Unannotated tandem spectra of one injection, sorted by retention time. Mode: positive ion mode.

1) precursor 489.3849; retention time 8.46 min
83.087/172
85.099/78
108.087/122
133.086/142
162.044/81
311.295/1000
312.291/289
313.282/92
406.323/92
410.505/75
456.292/72
480.405/92
486.485/75
487.324/192

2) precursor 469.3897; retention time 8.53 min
117.075/21
121.099/15
157.119/18
177.119/19
192.134/18
201.168/23
264.276/21
347.223/19
466.036/16
466.287/21
466.527/21
467.192/29
467.329/198
469.385/1000

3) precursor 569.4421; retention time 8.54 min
81.032/332
99.080/286
115.113/1000
117.091/276
135.115/209
173.156/388
175.132/337
214.158/607
233.176/321
280.253/250
498.841/204
566.413/388
566.566/332
567.550/332

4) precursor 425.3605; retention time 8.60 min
85.027/110
87.045/345
103.075/110
124.120/70
125.136/80
177.171/73
201.162/70
205.123/93
205.987/73
275.207/76
353.305/120
384.738/70
405.038/80
425.356/1000

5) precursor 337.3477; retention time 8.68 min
83.085/124
85.101/116
100.078/177
109.103/124
121.101/85
127.153/79
188.019/93
195.123/77
214.167/71
226.213/74
268.295/71
303.308/116
321.314/74
337.349/1000

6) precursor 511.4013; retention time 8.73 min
101.097/181
133.089/181
137.004/194
175.015/340
175.132/236
201.174/174
227.210/299
234.172/229
256.262/292
493.463/194
494.507/236
495.366/236
508.551/1000
509.548/542

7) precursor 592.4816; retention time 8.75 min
117.092/781
171.140/791
175.135/363
199.172/791
227.205/577
233.178/363
255.233/1000
310.308/707
327.341/502
352.258/308
575.468/299
589.546/303
590.436/338
592.484/975

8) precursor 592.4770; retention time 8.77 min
117.093/401
171.139/568
173.157/238
175.131/577
199.167/771
200.174/229
227.201/1000
233.178/238
255.229/507
310.312/806
334.238/335
352.257/242
573.489/317
592.483/780

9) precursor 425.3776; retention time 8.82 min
87.042/400
88.049/316
95.084/1000
97.106/316
121.102/316
123.120/484
135.121/411
137.132/390
139.113/326
149.135/726
192.177/316
193.162/569
231.214/558
259.238/516

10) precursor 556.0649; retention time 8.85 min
87.044/66
99.083/108
117.093/159
175.135/210
186.119/93
244.180/96
291.218/81
303.229/86
313.066/64
432.405/64
553.411/1000
553.462/71
554.411/337
554.466/76

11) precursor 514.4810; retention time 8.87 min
90.980/237
130.086/259
147.121/237
256.257/296
283.254/296
319.347/267
459.519/230
479.495/252
496.472/1000
497.486/459
510.296/281
512.435/526
512.498/415
514.486/815

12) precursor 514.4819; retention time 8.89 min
80.949/267
97.100/327
130.085/376
153.127/277
290.836/337
387.250/287
469.306/287
472.105/446
482.409/337
496.436/307
496.480/1000
497.470/376
512.492/376
514.486/733

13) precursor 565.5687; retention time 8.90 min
117.091/43
265.250/101
281.294/196
282.279/939
283.282/200
284.288/55
299.309/181
309.326/153
310.312/1000
311.315/246
327.338/145
328.348/63
563.370/56
565.570/758

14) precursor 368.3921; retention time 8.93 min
149.131/729
159.116/540
175.140/1000
188.154/540
199.167/729
226.223/567
250.968/486
261.214/703
310.311/676
325.305/432
349.339/622
366.310/838
366.389/919

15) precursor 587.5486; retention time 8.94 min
87.042/119
123.125/119
124.005/116
236.939/119
267.945/150
333.231/137
353.260/112
457.036/181
558.014/175
584.425/169
584.726/116
585.473/337
585.911/125
587.543/1000

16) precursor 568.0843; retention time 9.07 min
117.090/54
175.132/103
281.295/168
282.280/1000
283.283/223
299.308/172
300.308/62
309.327/125
310.311/904
311.315/259
312.316/53
327.338/179
565.568/641
566.568/323

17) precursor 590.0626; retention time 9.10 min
124.008/150
175.133/143
256.260/83
310.316/263
327.334/90
352.250/210
352.660/85
366.264/127
574.470/106
587.063/90
587.407/134
587.547/1000
588.481/131
588.543/475

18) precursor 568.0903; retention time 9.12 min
117.092/78
175.132/131
233.173/55
281.295/162
282.281/905
283.284/146
299.307/188
309.327/221
310.312/1000
311.316/284
312.315/49
327.340/207
565.569/888
566.570/459

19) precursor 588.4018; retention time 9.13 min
97.103/444
117.090/1000
204.157/387
233.171/322
248.170/322
352.256/677
357.099/347
418.993/274
485.307/282
558.015/395
585.484/427
585.783/290
586.049/532
588.404/451

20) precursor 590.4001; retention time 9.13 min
87.047/145
247.839/135
252.277/198
294.269/107
310.313/327
334.239/127
352.248/117
587.044/110
587.311/105
587.494/198
587.548/1000
588.553/658
588.888/112
590.401/195

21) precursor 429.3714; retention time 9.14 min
161.137/68
165.053/85
165.093/478
167.071/87
205.121/104
207.101/94
215.132/75
219.140/75
244.265/72
249.147/70
299.157/68
401.362/75
427.307/345
429.377/1000

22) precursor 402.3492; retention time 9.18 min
97.103/20
123.046/17
136.053/125
137.061/384
138.069/141
150.066/32
150.091/23
163.073/21
177.091/236
178.093/20
191.104/32
192.109/29
205.132/25
402.349/1000

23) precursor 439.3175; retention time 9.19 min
87.040/56
98.985/1000
100.988/95
161.130/71
188.071/58
231.221/74
241.215/54
313.188/56
399.360/63
420.280/67
423.331/74
437.231/203
437.362/130
439.311/504

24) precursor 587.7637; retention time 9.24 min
87.046/750
117.091/579
147.115/409
175.133/898
233.177/1000
248.979/671
334.241/671
352.256/716
366.262/546
558.011/648
584.406/682
584.455/636
584.692/466
586.056/978

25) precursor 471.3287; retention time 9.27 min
109.103/66
133.082/53
153.009/75
155.104/56
161.132/58
201.169/56
221.005/61
371.226/63
423.456/58
425.334/49
469.308/63
469.349/61
469.411/58
471.329/1000

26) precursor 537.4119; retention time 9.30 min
109.102/46
145.087/49
203.144/42
254.271/36
281.296/52
282.283/239
289.220/39
299.302/70
346.913/36
355.064/38
371.102/46
456.971/36
459.661/37
537.416/1000

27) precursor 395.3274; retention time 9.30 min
133.106/108
145.105/70
199.149/67
229.103/102
241.198/98
309.259/51
320.857/70
322.030/86
380.273/60
380.305/57
393.215/416
393.351/159
395.329/1000

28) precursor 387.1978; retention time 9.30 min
89.059/61
153.076/85
165.129/77
265.183/65
265.212/58
300.178/61
322.319/56
371.220/58
371.276/68
385.160/63
385.228/87
385.259/162
385.315/58
387.199/1000

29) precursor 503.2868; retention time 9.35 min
107.068/57
118.085/51
135.072/55
145.101/45
146.913/51
179.143/43
184.053/79
329.152/43
399.242/100
415.239/63
501.263/41
501.338/146
501.507/47
503.285/1000

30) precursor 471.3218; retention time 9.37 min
97.103/862
149.094/1000
163.137/793
205.030/724
265.256/1000
283.179/552
452.361/621
469.330/965

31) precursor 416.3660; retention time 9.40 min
80.978/102
83.087/104
90.977/73
95.088/155
151.073/537
165.096/143
176.083/90
177.087/209
191.085/75
191.109/206
209.197/78
359.226/102
414.296/99
416.362/1000

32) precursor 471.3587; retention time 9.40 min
178.167/588
244.861/764
271.246/882
298.242/823
327.284/676
381.230/853
386.377/1000
405.340/794
423.327/559
453.338/470
469.265/764
469.295/882

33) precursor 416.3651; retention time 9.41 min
119.083/37
122.064/28
123.082/30
150.069/169
151.076/862
152.081/115
153.086/23
164.088/32
177.090/71
191.107/177
192.113/34
205.126/33
414.375/25
416.365/1000

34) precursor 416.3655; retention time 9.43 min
123.082/26
150.068/100
151.077/706
152.081/80
164.083/20
177.094/40
189.128/18
191.109/99
192.111/18
205.122/54
206.133/19
414.296/16
414.369/17
416.365/1000

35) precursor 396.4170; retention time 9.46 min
82.954/45
109.072/93
112.118/64
144.132/76
145.025/98
161.131/64
172.171/67
311.272/64
314.303/50
333.177/62
353.247/86
380.302/57
381.886/41
396.422/1000

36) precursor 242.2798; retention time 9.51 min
85.100/688
184.208/1000
210.098/906

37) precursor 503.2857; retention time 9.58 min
132.101/83
227.203/59
282.060/53
399.235/105
400.241/74
457.270/168
458.281/83
465.320/59
474.237/50
487.256/63
500.365/68
501.337/129
501.383/66
503.280/1000

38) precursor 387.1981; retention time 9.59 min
150.059/113
154.095/79
205.197/64
283.149/61
293.175/69
317.227/77
340.359/72
341.194/210
368.380/72
369.245/159
369.353/61
385.270/217
385.352/107
387.199/1000

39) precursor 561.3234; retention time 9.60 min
83.100/48
124.085/166
218.196/56
262.248/131
282.280/128
310.313/86
447.060/56
489.195/55
515.323/67
516.328/73
545.506/69
559.383/586
559.510/158
561.324/1000

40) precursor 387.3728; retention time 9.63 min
95.086/181
127.153/315
135.125/323
178.176/244
189.166/173
192.054/220
223.059/189
245.206/220
341.194/1000
351.188/165
351.324/165
369.355/622
385.216/220
385.257/843

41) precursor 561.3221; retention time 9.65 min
133.087/76
262.252/128
282.277/199
309.325/134
310.312/149
515.332/76
516.325/113
517.310/100
544.500/87
558.469/95
559.379/1000
559.478/82
559.526/139
559.637/102

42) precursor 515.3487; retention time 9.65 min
115.076/56
133.061/52
140.994/56
175.105/44
349.192/44
385.259/45
467.372/44
469.300/56
475.327/44
476.280/49
512.507/104
513.412/84
513.515/61
515.355/1000

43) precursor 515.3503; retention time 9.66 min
108.092/42
256.264/50
311.281/44
414.947/71
424.317/50
469.316/50
477.386/56
497.485/44
510.006/46
512.490/75
512.524/94
513.337/48
513.518/88
515.357/1000

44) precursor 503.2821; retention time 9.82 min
191.180/56
258.938/42
259.255/44
264.265/46
268.962/42
284.274/63
305.291/61
445.353/52
457.273/129
500.379/50
501.258/42
501.301/81
501.376/69
503.283/1000

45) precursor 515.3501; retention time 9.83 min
85.097/595
87.045/745
90.978/766
128.073/447
133.086/532
209.136/553
226.255/617
286.989/532
332.191/595
453.718/681
512.409/851
512.494/1000
513.343/872
513.394/787

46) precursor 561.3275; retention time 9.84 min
135.084/49
177.127/47
253.142/49
264.279/46
279.229/57
282.295/58
308.336/54
515.316/96
519.023/46
558.431/55
559.250/61
559.383/888
559.525/84
561.321/1000

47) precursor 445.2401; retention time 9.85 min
118.091/84
150.809/60
156.020/67
160.090/56
165.091/130
192.953/79
193.086/58
289.283/109
307.311/58
353.241/65
399.241/118
427.323/79
443.298/381
445.241/1000

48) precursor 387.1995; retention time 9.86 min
89.058/72
334.193/65
341.193/111
384.359/72
385.260/292
385.351/128
387.201/1000

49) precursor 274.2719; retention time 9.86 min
106.080/56
129.055/49
163.127/44
230.247/79
274.274/1000

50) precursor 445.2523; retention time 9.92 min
187.033/254
269.114/262
272.213/191
330.936/127
342.202/143
373.385/206
399.241/445
422.948/151
440.854/175
441.787/214
443.250/127
443.322/1000

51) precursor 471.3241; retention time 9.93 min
180.138/65
229.048/65
248.828/69
251.041/49
381.191/65
403.155/59
430.419/39
468.259/39
468.316/67
469.323/67
471.328/1000

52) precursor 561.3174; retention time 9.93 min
138.080/56
175.129/62
264.267/279
265.272/133
282.282/67
356.095/54
414.330/62
457.292/104
513.387/65
515.321/254
546.525/108
559.378/582
559.504/141
561.324/1000

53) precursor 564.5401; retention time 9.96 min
264.270/270
281.304/123
282.278/117
283.289/150
310.314/249
515.327/129
546.524/411
547.534/126
561.330/1000
561.391/126
562.279/123
562.325/246
562.364/182
564.543/123

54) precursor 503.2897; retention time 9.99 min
165.126/58
186.825/45
204.149/51
227.200/46
437.189/46
457.280/101
459.343/50
500.375/139
500.538/43
501.313/65
501.374/80
501.443/43
501.478/43
503.285/1000

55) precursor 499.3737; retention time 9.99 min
87.046/143
88.047/80
104.992/103
133.026/299
232.132/246
349.161/83
370.975/93
457.273/100
457.352/83
458.321/120
475.282/96
479.376/93
497.503/86
499.371/1000

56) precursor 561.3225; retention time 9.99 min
164.004/53
252.266/53
264.269/264
282.293/73
309.331/51
457.284/47
499.384/66
515.324/61
516.318/63
546.515/128
559.149/65
559.382/847
559.522/166
561.322/1000

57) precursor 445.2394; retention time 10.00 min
91.055/39
109.101/34
165.090/42
327.177/29
353.227/28
378.332/34
381.303/31
388.871/25
399.245/67
400.261/34
431.096/32
443.334/141
443.429/43
445.242/1000

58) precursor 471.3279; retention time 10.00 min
273.273/90
324.248/110
356.064/68
425.300/74
427.252/44
431.363/55
468.261/63
468.425/66
469.344/96
471.335/1000

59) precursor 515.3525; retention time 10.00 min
109.100/37
137.095/36
144.081/40
179.074/39
240.130/43
354.818/42
421.225/39
459.188/43
502.263/52
512.515/79
513.335/56
513.386/42
513.506/59
515.359/1000

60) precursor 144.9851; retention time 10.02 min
103.957/35
116.966/28
117.982/47
121.966/1000
131.963/166
144.984/199

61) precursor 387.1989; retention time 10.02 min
82.952/94
87.029/90
150.135/59
303.020/53
307.082/57
341.198/112
371.201/44
372.233/61
375.418/59
385.188/42
385.222/48
385.262/217
387.200/1000

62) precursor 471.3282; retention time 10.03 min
178.178/58
231.220/45
304.979/33
353.157/75
360.961/37
404.981/51
425.324/40
428.990/51
430.406/80
468.470/75
468.552/49
469.259/73
469.319/128
471.331/1000

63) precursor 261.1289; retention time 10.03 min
116.864/50
190.160/57
206.112/91
221.101/63
230.131/60
261.130/1000

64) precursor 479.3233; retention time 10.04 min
87.037/54
98.984/133
100.111/54
124.938/97
163.110/63
193.090/63
195.092/63
221.077/79
258.982/74
267.177/129
311.133/106
435.368/104
463.467/95
479.322/1000

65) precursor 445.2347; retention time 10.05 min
82.943/61
87.042/61
138.979/66
283.156/57
307.308/44
399.234/66
441.660/39
442.453/39
443.190/42
443.306/151
443.342/184
445.240/1000

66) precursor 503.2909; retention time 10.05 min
145.094/339
168.077/323
239.180/308
257.223/477
262.300/646
309.230/416
319.139/277
392.163/308
407.197/323
437.189/416
457.278/923
495.835/339
501.283/323
501.340/1000

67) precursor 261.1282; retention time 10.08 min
90.979/37
122.059/41
261.130/1000

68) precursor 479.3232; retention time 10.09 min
87.047/71
124.940/51
161.092/58
228.263/49
232.986/56
311.138/47
312.053/53
324.857/47
377.283/69
421.208/71
429.346/49
455.385/49
477.040/49
479.327/1000

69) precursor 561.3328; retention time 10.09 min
172.074/43
253.191/43
264.268/76
282.283/110
283.269/69
295.172/40
330.841/41
515.312/84
518.980/38
540.872/46
558.492/38
559.303/43
559.381/1000
559.520/312

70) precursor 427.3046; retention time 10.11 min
139.112/58
158.961/49
165.090/60
166.007/51
207.116/58
257.089/45
260.120/45
357.202/54
357.910/45
380.317/121
425.199/78
425.287/62
425.344/74
427.303/1000

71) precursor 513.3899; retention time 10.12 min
81.067/173
147.040/401
203.130/198
256.267/364
284.172/136
287.097/148
398.371/136
411.257/130
419.345/136
469.308/173
478.345/210
495.136/167
510.396/389
513.391/1000

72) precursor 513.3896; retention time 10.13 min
111.081/116
144.079/97
147.040/562
256.276/127
271.242/94
283.260/202
328.209/154
399.259/94
427.252/109
469.311/161
491.055/112
510.572/127
511.315/169
513.386/1000

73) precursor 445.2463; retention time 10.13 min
242.852/28
249.259/50
342.202/75
357.184/45
365.182/53
369.313/40
399.238/190
420.002/28
442.054/48
442.400/31
443.219/30
443.286/110
443.316/123
445.244/1000

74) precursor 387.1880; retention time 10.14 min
115.961/231
254.740/368
304.977/154
341.192/402
367.686/248
383.287/171
385.253/1000
385.315/393
385.369/393

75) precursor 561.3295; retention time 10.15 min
167.070/56
173.134/47
184.073/63
214.151/43
279.225/40
281.287/76
474.289/45
515.315/144
516.321/76
521.247/54
559.382/1000
559.520/181
559.602/60
561.327/995

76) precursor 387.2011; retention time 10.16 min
139.075/60
177.119/75
198.074/53
285.170/55
323.268/80
341.153/55
341.198/369
349.237/73
367.045/68
371.219/73
382.700/80
385.263/475
385.386/58
387.201/1000

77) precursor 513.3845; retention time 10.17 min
89.053/132
117.092/111
133.027/104
158.125/129
226.875/86
247.249/104
256.270/164
280.164/107
283.263/200
345.867/111
487.491/129
511.256/100
511.406/186
513.390/1000

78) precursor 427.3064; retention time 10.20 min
82.947/65
159.115/71
165.092/71
177.091/88
189.130/54
204.114/82
289.220/71
319.309/54
345.288/48
365.273/57
387.998/48
427.302/1000

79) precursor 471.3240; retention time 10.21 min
158.967/26
191.035/29
386.979/34
401.097/40
407.162/63
408.985/34
437.168/31
468.400/46
469.231/74
469.314/54
469.371/41
471.331/1000

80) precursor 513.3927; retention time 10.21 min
81.070/227
99.081/203
133.027/492
140.066/312
176.953/141
227.202/258
247.090/250
283.262/148
392.171/180
393.247/172
471.314/266
511.316/141
511.386/250
513.397/1000

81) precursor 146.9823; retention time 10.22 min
105.956/66
123.902/41
123.965/1000
133.961/170
146.982/201

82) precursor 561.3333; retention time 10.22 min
90.977/49
226.118/38
249.075/38
256.161/35
273.147/38
291.125/50
295.286/38
310.321/50
515.218/40
515.319/82
516.312/36
559.382/645
559.511/201
561.327/1000

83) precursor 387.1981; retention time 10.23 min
142.118/90
145.091/68
219.015/47
220.864/68
283.089/63
283.159/122
341.190/427
342.191/93
385.262/316
387.201/1000

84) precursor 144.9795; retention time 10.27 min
103.957/24
121.967/1000
123.963/23
131.962/102
144.982/256

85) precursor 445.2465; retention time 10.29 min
107.053/31
109.972/38
179.071/50
228.103/33
318.992/24
378.995/24
399.226/76
400.236/28
422.295/42
442.913/24
443.298/231
443.329/396
445.243/1000

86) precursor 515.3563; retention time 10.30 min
165.092/41
183.103/37
201.093/38
226.952/37
251.097/30
283.255/45
411.283/107
425.342/31
469.308/45
473.277/48
511.788/31
512.418/32
513.388/106
515.355/1000

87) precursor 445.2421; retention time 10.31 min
184.886/53
185.984/76
353.695/51
360.973/74
373.178/53
397.826/40
399.234/215
400.408/44
424.362/55
443.328/108
443.379/61
445.240/1000

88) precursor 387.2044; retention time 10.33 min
95.086/284
219.044/364
230.982/205
241.984/273
318.315/318
321.250/239
341.198/728
342.197/239
368.305/205
384.299/409
384.706/284
385.179/273
385.261/1000
385.302/466

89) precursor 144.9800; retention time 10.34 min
121.966/1000
122.969/27
123.967/36
128.108/36
131.963/282
144.982/251

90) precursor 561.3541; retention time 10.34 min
101.098/53
109.102/58
116.071/49
226.947/85
247.244/46
311.324/90
334.067/56
425.708/66
457.276/56
515.318/126
553.728/44
558.405/46
559.380/1000
559.514/269

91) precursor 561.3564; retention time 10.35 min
183.140/74
263.238/57
268.979/57
299.290/61
327.334/72
369.305/66
457.282/120
458.284/61
467.681/57
515.329/80
558.423/87
559.324/97
559.382/1000
559.516/228

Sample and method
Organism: Homo sapiens
Acquired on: maXis impact HD
Study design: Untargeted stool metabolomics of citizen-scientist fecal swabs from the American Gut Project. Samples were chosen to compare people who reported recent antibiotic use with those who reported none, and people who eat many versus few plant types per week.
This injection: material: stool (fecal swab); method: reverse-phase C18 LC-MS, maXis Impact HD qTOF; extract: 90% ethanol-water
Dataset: American Gut Phase 1 - Metabolomics
Tags: human, stool, fecal, metabolome
MassIVE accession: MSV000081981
